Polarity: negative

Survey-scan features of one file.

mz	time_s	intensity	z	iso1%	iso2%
201.052	525	3.6e6	1	7	-
130.051	525	2.5e6	1	5	-
94.981	525	2.0e6	-	-	-
327.058	525	1.7e6	1	11	4
135.025	525	1.1e6	-	-	-
318.097	525	7.6e5	1	12	-
171.007	526	1.0e6	-	-	-
439.149	529	6.2e5	1	21	3
195.051	531	5.2e6	1	6	1
165.041	532	1.7e7	1	5	-
309.064	532	8.5e6	1	10	-
339.075	532	2.6e6	1	13	14
308.068	532	2.2e6	-	-	-
338.079	532	7.5e5	-	-	-
369.086	532	6.6e5	1	11	-
664.121	535	7.0e5	1	28	-
311.062	537	6.8e5	1	14	-
353.054	537	1.4e6	-	-	-
365.054	537	9.2e5	1	11	-
94.981	538	2.4e6	-	-	-
129.020	540	6.4e6	-	-	-
96.970	540	2.4e6	-	-	-
99.009	540	2.1e6	-	-	-
265.057	541	7.1e5	1	11	-
383.048	541	6.0e5	-	-	-
226.997	543	8.1e6	1	6	35
142.999	543	2.0e6	-	-	-
319.049	544	5.2e6	1	10	5
318.052	544	1.2e6	-	-	-
192.024	544	8.3e5	1	22	-
339.058	544	6.1e5	1	13	-
375.038	546	3.1e6	1	15	4
96.970	546	2.3e6	-	-	-
349.059	546	1.8e6	1	11	-
112.988	546	8.0e5	-	-	-
145.062	546	6.5e5	-	-	-
348.063	546	5.9e5	-	-	-
393.049	547	1.2e6	-	-	-
146.059	547	3.0e7	1	6	-
128.035	547	1.6e6	-	-	-
662.105	547	9.1e5	1	23	11
189.004	547	8.2e5	-	-	-
365.037	548	8.6e5	-	-	-
128.049	549	1.7e6	-	-	-
175.025	550	1.9e9	-	-	-
838.142	552	2.0e6	-	-	-
71.014	552	1.9e6	-	-	-
135.030	553	2.2e7	-	-	-
175.031	554	6.5e7	-	-	-
175.033	554	3.0e7	-	-	-
175.035	554	1.2e7	-	-	-
174.017	554	5.9e6	-	-	-
351.073	554	3.3e6	-	-	-
351.043	554	2.5e6	-	-	-
351.080	554	1.4e6	-	-	-
177.029	556	3.5e7	1	9	-
71.014	556	3.3e6	-	-	-
211.002	556	1.1e6	-	-	-
175.001	557	4.1e6	-	-	-
99.009	557	2.2e6	-	-	-
85.030	557	1.8e6	-	-	-
83.014	557	1.1e6	-	-	-
389.014	557	6.5e5	-	-	-
175.089	559	7.6e6	1	14	-
175.017	560	2.4e7	-	-	-
174.963	560	1.5e7	1	7	-
175.014	560	7.7e6	-	-	-
71.014	560	2.5e6	-	-	-
131.046	560	1.4e6	-	-	-
175.010	562	3.3e6	-	-	-
87.009	563	1.5e7	-	-	-
393.014	563	1.1e6	1	12	-
421.097	563	1.0e6	-	-	-
175.025	565	3.3e9	1	7	1
351.058	565	1.5e8	1	13	3
115.004	565	5.8e7	1	5	-
359.044	565	3.3e7	1	13	3
186.005	565	2.4e7	1	6	-
362.037	565	9.2e6	1	17	4
358.047	565	7.5e6	-	-	-
114.020	565	5.0e6	-	-	-
375.004	565	2.8e6	1	16	1
86.001	565	2.3e6	-	-	-
253.003	565	1.7e6	-	-	-
131.035	565	1.2e6	-	-	-
348.063	565	7.5e5	-	-	-
373.040	566	6.3e6	-	-	-
113.025	566	4.2e6	-	-	-
350.051	566	8.4e5	-	-	-
549.058	566	6.5e5	-	-	-
175.018	568	2.4e7	1	7	-
174.965	568	1.3e7	-	-	-
175.040	568	3.5e6	-	-	-
175.315	568	6.8e5	-	-	-
73.029	568	6.8e5	-	-	-
175.086	569	1.2e7	-	-	-
127.004	571	7.7e6	-	-	-
349.060	571	2.2e6	-	-	-
374.043	571	1.3e6	-	-	-
347.044	571	9.7e5	-	-	-
86.001	572	1.6e6	-	-	-
89.025	572	1.3e6	-	-	-
254.992	572	8.3e5	-	-	-
161.046	572	7.4e5	-	-	-
175.019	573	6.0e7	-	-	-
351.042	573	2.4e6	-	-	-
351.073	573	2.3e6	-	-	-
111.009	573	2.2e6	-	-	-
117.019	573	1.3e6	-	-	-
359.059	573	1.0e6	-	-	-
359.028	573	9.6e5	-	-	-
351.036	573	7.9e5	-	-	-
128.035	575	2.8e6	-	-	-
104.035	576	7.2e5	-	-	-
175.005	576	6.6e5	-	-	-
390.082	576	6.2e5	1	10	-
534.123	579	6.6e6	1	16	6
214.049	579	8.6e5	-	-	-
154.999	579	7.2e5	-	-	-
175.034	582	5.2e6	-	-	-
175.084	582	2.0e6	-	-	-
146.046	584	1.1e8	1	6	1
128.036	584	1.3e7	1	6	-
102.056	584	1.4e6	-	-	-
358.092	584	1.1e6	-	-	-
893.228	584	1.1e6	-	-	-
147.043	584	1.0e6	-	-	-
161.010	584	8.8e5	-	-	-
305.052	584	6.0e5	-	-	-
717.194	584	5.9e5	1	31	-
244.060	585	4.0e6	1	7	-
329.113	585	1.3e6	1	11	2
505.145	585	8.0e5	1	28	4
367.053	585	1.4e7	1	14	3
96.970	585	5.4e6	-	-	-
182.059	585	5.0e6	-	-	-
152.060	585	1.0e6	-	-	-
168.044	585	9.7e5	-	-	-
135.030	588	9.1e6	-	-	-
319.049	588	1.8e6	1	12	-
175.090	588	7.5e5	-	-	-
261.073	591	6.6e5	1	9	-
174.041	591	1.8e7	-	-	-
350.074	591	1.1e6	1	17	-
130.051	591	9.1e5	-	-	-
112.988	591	6.3e5	-	-	-
132.030	595	7.9e6	1	5	-
128.036	595	3.6e6	-	-	-
75.009	595	1.2e6	-	-	-
137.041	595	1.1e6	-	-	-
147.030	600	7.7e6	-	-	-
375.039	600	3.1e6	1	14	-
277.057	600	2.0e6	1	12	2
99.009	600	1.3e6	-	-	-
175.019	600	1.0e6	-	-	-
361.023	600	6.3e5	1	14	-
347.040	601	1.3e6	1	9	-
171.007	601	3.1e6	1	4	-
75.009	603	2.0e6	-	-	-
175.025	604	1.2e8	-	-	-
105.019	604	1.0e6	-	-	-
87.009	606	2.7e6	-	-	-
145.015	606	1.7e6	-	-	-
164.057	606	1.1e6	1	7	-
426.023	607	2.1e6	1	10	46
117.019	609	1.8e6	-	-	-
147.030	612	1.3e7	-	-	-
395.065	612	1.7e6	-	-	-
377.054	612	6.8e5	-	-	-
89.025	615	1.4e6	-	-	-
339.058	615	6.2e5	1	12	-
425.039	617	8.1e5	-	-	-
175.025	618	1.2e8	-	-	-
135.030	618	9.2e6	-	-	-
385.063	618	7.9e6	1	15	-
117.019	618	5.5e6	1	5	-
607.074	618	4.6e6	1	61	13
606.076	618	3.5e6	-	-	-
393.049	618	2.9e6	1	10	2
391.033	618	2.2e6	1	10	-
351.058	618	1.4e6	1	21	66
319.049	618	8.8e5	1	6	-
335.044	618	7.6e5	1	7	-
359.044	618	7.4e5	1	18	-
392.053	618	6.9e5	-	-	-
147.030	619	1.7e7	1	6	-
130.023	619	6.1e5	-	-	-
409.044	620	3.0e6	-	-	-
427.055	620	2.5e6	-	-	-
408.048	620	7.6e5	-	-	-
87.009	621	3.7e6	1	4	-
101.025	621	1.5e6	-	-	-
129.020	622	1.1e7	-	-	-
99.009	622	2.0e6	1	5	-
89.025	622	1.5e6	-	-	-
85.030	622	8.6e5	1	5	-
426.058	622	6.2e5	-	-	-
191.020	624	2.3e7	1	6	1
209.031	624	8.5e6	1	7	2
111.009	624	2.4e6	-	-	-
401.058	624	2.2e6	1	12	5
419.069	624	1.5e6	1	14	4
383.048	624	1.5e6	1	15	-
165.041	624	1.4e6	-	-	-
247.031	624	5.8e5	-	-	-
101.025	630	1.9e6	1	4	-
351.058	631	9.2e5	-	-	-
145.015	633	2.9e6	1	6	2
163.025	634	2.0e6	-	-	-
75.009	636	1.4e6	1	3	-
161.046	642	8.5e5	-	-	-
351.058	642	7.6e5	-	-	-
135.030	643	5.8e6	-	-	-
105.019	643	2.9e6	-	-	-
333.060	644	6.4e5	-	-	-
134.018	645	1.2e6	-	-	-
185.010	645	5.7e5	-	-	-
179.056	646	1.9e7	1	7	1
94.981	646	3.1e6	-	-	-
96.970	648	1.2e6	-	-	-
321.064	648	7.8e5	1	10	-
365.054	648	6.9e5	1	10	-
309.047	649	9.3e5	1	15	-
105.019	649	4.9e6	1	3	1
317.033	649	3.8e6	1	9	2
361.023	649	2.8e6	1	11	4
177.004	649	1.3e6	1	5	-
316.037	649	9.9e5	-	-	-
363.002	649	8.1e5	1	14	4
360.027	649	7.4e5	-	-	-
318.016	649	6.3e5	-	-	-
377.018	649	5.9e5	1	13	-
319.012	650	2.2e6	1	10	-
275.022	650	1.6e6	1	9	-
133.014	651	4.8e7	-	-	-
115.004	651	4.4e6	1	4	-
135.030	655	1.4e7	-	-	-
96.970	655	1.4e6	-	-	-
99.009	655	8.4e5	-	-	-
380.065	657	7.5e5	-	-	-
348.027	658	7.9e5	-	-	-
175.025	658	1.4e7	-	-	-
349.023	658	3.7e6	1	9	-
393.013	658	3.4e6	1	12	3
392.017	658	8.7e5	-	-	-
407.028	658	7.2e5	1	11	-
425.039	658	6.9e5	1	18	-
145.015	660	7.9e5	-	-	-
529.952	661	1.6e6	1	21	14
135.030	661	1.3e8	-	-	-
527.958	661	2.8e6	-	-	-
99.009	661	8.1e5	-	-	-
426.022	664	1.5e6	-	-	-
263.476	664	2.3e6	-	-	-
264.473	664	1.2e6	-	-	-
135.036	664	1.1e6	1	15	-
428.017	664	8.1e5	-	-	-
528.960	664	7.8e5	-	-	-
505.989	666	1.9e7	1	12	49
117.019	666	1.7e6	-	-	-
134.986	666	6.3e5	-	-	-
456.994	667	3.1e6	1	18	-
425.027	667	5.0e6	-	-	-
134.988	667	1.5e6	-	-	-
735.983	667	1.1e6	1	28	57
422.994	667	9.1e5	-	-	-
307.048	667	5.9e5	-	-	-
423.053	668	9.3e5	1	26	-
438.983	669	2.3e6	-	-	-
647.008	669	1.7e6	1	32	8
423.047	669	7.7e5	1	31	-
567.051	669	6.8e5	-	-	-
135.030	670	3.2e8	1	5	1
207.015	670	8.8e7	1	7	2
75.009	670	2.4e6	-	-	-
89.025	670	1.8e6	-	-	-
423.023	672	1.4e8	1	14	-
422.028	672	3.3e7	-	-	-
566.047	672	3.0e6	-	-	-
415.038	673	4.8e6	1	16	-
117.019	673	1.8e6	-	-	-
134.989	673	1.5e6	-	-	-
135.074	673	8.6e5	-	-	-
565.050	674	2.1e6	-	-	-
135.025	675	2.1e6	-	-	-
332.063	675	1.5e6	1	11	-
99.009	675	9.0e5	-	-	-
534.970	675	6.8e5	-	-	-
379.033	678	1.7e6	1	17	3
135.035	678	1.4e6	-	-	-
363.038	678	8.3e5	-	-	-
135.073	679	9.1e5	-	-	-
134.989	681	8.5e5	-	-	-
437.020	682	1.6e6	-	-	-
176.033	685	9.6e5	-	-	-
175.036	685	5.7e5	-	-	-
175.025	687	4.3e6	-	-	-
132.031	687	1.4e6	-	-	-
99.009	688	7.6e5	-	-	-
135.036	688	7.1e5	-	-	-
303.084	692	9.3e5	1	16	2
134.989	694	6.0e5	-	-	-
135.030	696	9.5e7	-	-	-
129.020	696	1.4e6	-	-	-
99.009	696	7.5e5	-	-	-
175.025	697	4.4e6	-	-	-
118.999	697	2.3e6	1	4	-
135.025	697	6.1e5	-	-	-
335.007	699	1.3e6	1	10	-
228.997	699	5.8e5	-	-	-
135.025	702	5.8e5	-	-	-
351.039	705	1.1e6	-	-	-
338.067	706	6.0e5	1	14	8
391.033	709	6.7e5	-	-	-
128.036	709	5.8e5	-	-	-
94.981	711	2.6e6	-	-	-
425.039	712	1.6e6	1	14	3
88.988	712	3.0e6	-	-	-
129.020	712	1.3e6	-	-	-
117.019	712	8.8e5	-	-	-
88.988	715	1.6e7	-	-	-
165.041	715	5.5e6	1	6	1
209.031	715	3.8e6	1	7	2
313.005	715	1.1e6	1	7	3
611.149	718	1.3e7	1	26	10
175.025	718	7.9e6	-	-	-
305.069	718	3.9e6	2	20	-
617.156	718	1.0e6	1	20	9
220.940	720	2.6e6	1	2	3
349.042	720	6.0e5	-	-	-
88.988	723	1.7e7	1	2	1
210.973	723	7.6e5	-	-	-
117.019	726	8.1e5	-	-	-
89.025	729	8.0e5	-	-	-
483.959	730	4.9e6	1	11	4
482.962	730	2.8e6	-	-	-
505.927	730	6.9e5	1	30	16
96.960	731	9.9e5	-	-	-
304.983	734	7.7e5	1	6	4
173.010	740	1.6e6	-	-	-
117.019	743	7.0e5	-	-	-
294.994	744	6.1e5	1	6	3
191.020	744	3.4e7	1	7	1
111.009	744	2.3e6	1	6	-
338.990	744	8.0e5	1	7	3
481.978	748	7.6e5	-	-	-
483.972	749	6.6e5	1	11	-
482.976	749	6.4e5	-	-	-
175.025	761	1.1e7	1	7	1
247.010	761	1.2e6	1	9	-
129.020	768	1.8e6	-	-	-
173.010	771	2.3e6	1	6	-
117.019	771	7.1e5	-	-	-
304.062	780	7.9e5	1	9	4
116.983	788	1.6e6	1	3	-
524.975	792	9.1e5	1	12	-
521.984	792	8.0e5	1	16	-
117.019	797	6.6e5	-	-	-
117.020	805	6.1e5	-	-	-
189.005	806	2.3e6	1	7	-
135.030	808	1.4e6	-	-	-
129.020	808	1.2e6	-	-	-
135.030	814	1.4e6	-	-	-
117.020	814	5.8e5	-	-	-
94.981	816	1.9e6	-	-	-
127.004	828	2.0e6	1	4	-
145.015	828	6.5e5	1	6	-
342.045	834	9.5e5	-	-	-
94.981	834	2.2e6	-	-	-
117.020	834	6.7e5	-	-	-
320.063	837	1.7e7	1	13	2
302.052	837	6.7e6	1	12	2
240.052	837	9.5e5	1	10	1
94.981	845	2.1e6	-	-	-
131.083	845	6.3e5	-	-	-
173.105	846	3.5e6	-	-	-
173.010	848	1.5e6	-	-	-
183.113	850	1.1e6	-	-	-
117.020	854	6.0e5	-	-	-
94.981	859	1.9e6	-	-	-
135.030	876	1.3e6	-	-	-
117.020	876	6.0e5	-	-	-
254.982	897	6.8e5	1	7	4
117.020	897	6.0e5	-	-	-
94.981	904	2.0e6	-	-	-
173.010	913	6.0e5	-	-	-
94.981	921	1.9e6	-	-	-
175.025	924	1.6e6	-	-	-
172.958	930	7.6e5	-	-	-
135.030	935	1.0e6	-	-	-
94.981	961	1.9e6	-	-	-
135.030	975	9.8e5	-	-	-
135.030	991	9.3e5	-	-	-
175.025	1012	7.7e5	-	-	-
94.981	1014	1.7e6	-	-	-
94.981	1022	1.8e6	-	-	-
135.030	1039	8.8e5	-	-	-
194.906	1053	2.1e6	-	-	-
135.030	1057	9.1e5	-	-	-
162.961	1082	6.3e5	-	-	-
